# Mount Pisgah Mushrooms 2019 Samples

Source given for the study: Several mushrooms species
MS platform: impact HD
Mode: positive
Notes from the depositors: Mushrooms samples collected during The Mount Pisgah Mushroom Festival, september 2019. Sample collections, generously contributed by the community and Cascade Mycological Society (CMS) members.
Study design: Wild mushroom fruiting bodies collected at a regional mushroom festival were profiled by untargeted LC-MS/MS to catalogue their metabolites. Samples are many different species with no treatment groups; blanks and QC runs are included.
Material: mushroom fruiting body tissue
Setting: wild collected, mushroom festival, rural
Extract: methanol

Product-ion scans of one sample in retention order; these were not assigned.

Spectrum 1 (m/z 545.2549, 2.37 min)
387.179   36%; 330.156   38%; 316.176   51%; 254.135   37%; 199.090   43%; 197.110   41%; 169.113   48%; 155.060   92%; 129.078   100%; 70.033   42%

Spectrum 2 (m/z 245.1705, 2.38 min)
215.089   13%; 187.058   13%; 129.079   13%; 120.054   16%; 110.043   17%; 86.067   100%; 84.999   24%; 84.052   46%; 84.015   12%; 69.037   12%

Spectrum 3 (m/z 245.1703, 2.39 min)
243.088   21%; 215.087   17%; 197.088   15%; 130.042   16%; 110.044   28%; 86.067   100%; 85.000   19%; 84.050   36%; 84.016   17%; 70.033   15%

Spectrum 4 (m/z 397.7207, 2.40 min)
352.178   40%; 255.130   41%; 215.122   76%; 197.110   66%; 183.128   39%; 129.078   100%; 110.045   82%; 86.067   76%; 84.015   37%; 70.033   59%

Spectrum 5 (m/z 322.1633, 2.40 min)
272.158   73%; 263.125   52%; 170.039   46%; 167.060   34%; 159.069   46%; 155.060   37%; 129.078   79%; 127.062   100%; 110.045   59%; 70.034   59%

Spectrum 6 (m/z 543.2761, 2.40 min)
316.176   32%; 316.140   29%; 197.110   31%; 185.072   31%; 169.113   28%; 129.078   100%; 116.045   27%; 86.067   30%; 84.051   33%; 70.034   36%

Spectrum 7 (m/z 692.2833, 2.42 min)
690.370   25%; 689.361   30%; 481.237   41%; 344.135   20%; 215.086   34%; 187.088   100%; 169.076   19%; 156.057   19%; 129.078   34%; 102.029   18%

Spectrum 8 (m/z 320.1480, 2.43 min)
263.124   28%; 170.039   30%; 159.070   23%; 129.077   85%; 127.062   100%; 120.055   32%; 110.045   40%; 86.067   21%; 84.051   30%; 70.034   62%

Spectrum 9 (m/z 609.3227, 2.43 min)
227.087   15%; 213.069   16%; 199.089   16%; 185.074   15%; 157.075   14%; 129.078   100%; 110.045   21%; 86.066   18%; 84.051   27%; 70.033   18%

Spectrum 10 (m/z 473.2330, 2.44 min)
470.293   13%; 271.128   13%; 244.150   43%; 213.069   18%; 185.073   12%; 129.078   100%; 102.027   20%; 86.067   37%; 84.051   44%; 70.034   17%

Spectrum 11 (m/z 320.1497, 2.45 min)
263.124   48%; 170.039   16%; 155.060   29%; 129.077   68%; 127.062   100%; 120.055   45%; 110.044   45%; 86.067   30%; 84.051   33%; 70.033   77%

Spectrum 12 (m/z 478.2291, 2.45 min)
228.117   66%; 201.105   43%; 171.092   60%; 143.095   59%; 129.077   100%; 120.055   36%; 110.045   56%; 86.067   47%; 84.051   42%; 70.034   43%

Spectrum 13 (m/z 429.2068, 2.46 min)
326.159   36%; 276.141   52%; 258.129   54%; 199.089   34%; 197.109   37%; 169.112   62%; 129.078   100%; 86.067   68%; 84.051   36%; 70.033   37%

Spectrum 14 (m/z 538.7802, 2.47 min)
519.309   21%; 418.259   18%; 377.196   19%; 248.146   31%; 244.113   23%; 145.038   22%; 129.077   100%; 102.027   22%; 84.052   17%; 72.049   27%

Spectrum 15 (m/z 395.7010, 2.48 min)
240.118   27%; 181.077   19%; 169.076   22%; 155.059   24%; 129.078   100%; 120.055   77%; 110.045   27%; 86.067   26%; 84.051   21%; 70.034   26%

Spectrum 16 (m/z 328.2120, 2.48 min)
229.138   100%; 215.121   87%; 183.131   14%; 169.113   11%; 136.051   13%; 129.078   20%; 110.044   16%; 86.067   25%; 84.051   16%; 70.033   45%

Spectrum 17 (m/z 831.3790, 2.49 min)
831.383   100%; 829.426   32%; 828.435   32%; 698.341   31%; 452.212   29%; 427.215   24%; 358.155   21%; 323.162   30%; 242.098   29%; 129.078   48%

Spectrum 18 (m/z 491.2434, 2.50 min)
454.250   53%; 406.227   43%; 230.123   32%; 216.107   32%; 215.121   25%; 129.078   100%; 102.027   26%; 86.067   23%; 84.051   57%; 70.034   21%

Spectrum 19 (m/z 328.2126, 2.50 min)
230.142   11%; 229.139   100%; 169.112   9%; 136.053   22%; 129.077   26%; 120.055   11%; 110.045   27%; 86.067   19%; 84.051   15%; 70.033   33%

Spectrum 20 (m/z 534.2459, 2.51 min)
492.221   26%; 279.122   23%; 264.109   26%; 240.119   30%; 201.105   26%; 129.077   100%; 110.044   22%; 86.067   40%; 84.051   31%; 70.034   20%

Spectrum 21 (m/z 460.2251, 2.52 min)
383.184   24%; 322.163   49%; 254.136   26%; 249.109   87%; 240.119   41%; 231.096   36%; 155.059   44%; 129.078   100%; 120.055   58%; 86.067   43%

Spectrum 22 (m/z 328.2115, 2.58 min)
216.126   8%; 215.121   100%; 183.130   7%; 175.100   6%; 169.112   10%; 129.078   12%; 110.044   9%; 86.067   16%; 84.051   12%; 70.034   39%

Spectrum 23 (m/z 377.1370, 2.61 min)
377.137   33%; 244.075   13%; 243.072   100%; 236.133   8%; 216.059   10%; 172.066   17%; 129.077   13%; 120.055   7%; 110.044   8%; 84.051   8%

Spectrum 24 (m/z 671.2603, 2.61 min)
671.260   53%; 543.218   21%; 542.214   56%; 398.157   17%; 365.171   25%; 364.167   100%; 360.133   16%; 318.159   26%; 208.043   20%; 199.053   17%

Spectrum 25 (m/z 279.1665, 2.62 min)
218.065   6%; 200.052   8%; 129.077   16%; 121.059   8%; 120.055   100%; 110.044   13%; 103.026   7%; 86.067   9%; 84.052   7%; 70.033   6%

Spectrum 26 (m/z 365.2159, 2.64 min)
308.159   22%; 244.150   74%; 226.139   45%; 147.089   29%; 129.078   100%; 120.056   31%; 110.045   38%; 86.067   43%; 84.051   44%; 70.033   47%

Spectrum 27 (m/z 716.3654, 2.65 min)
716.362   100%; 714.362   60%; 713.414   40%; 602.267   49%; 545.268   75%; 326.161   38%; 211.127   78%; 203.084   38%; 183.129   53%; 129.078   59%

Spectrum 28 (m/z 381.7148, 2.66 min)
338.198   19%; 325.171   31%; 310.165   34%; 240.119   51%; 211.126   20%; 183.130   60%; 136.052   32%; 129.077   100%; 86.067   32%; 70.033   23%

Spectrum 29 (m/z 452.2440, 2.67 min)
331.175   40%; 229.139   52%; 215.122   100%; 197.110   47%; 169.113   33%; 129.078   91%; 110.044   45%; 86.067   68%; 84.051   31%; 70.033   47%

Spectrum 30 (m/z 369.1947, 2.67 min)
195.069   29%; 175.098   43%; 136.051   37%; 129.077   100%; 120.055   82%; 110.045   50%; 102.027   28%; 86.066   58%; 84.051   31%; 70.034   41%
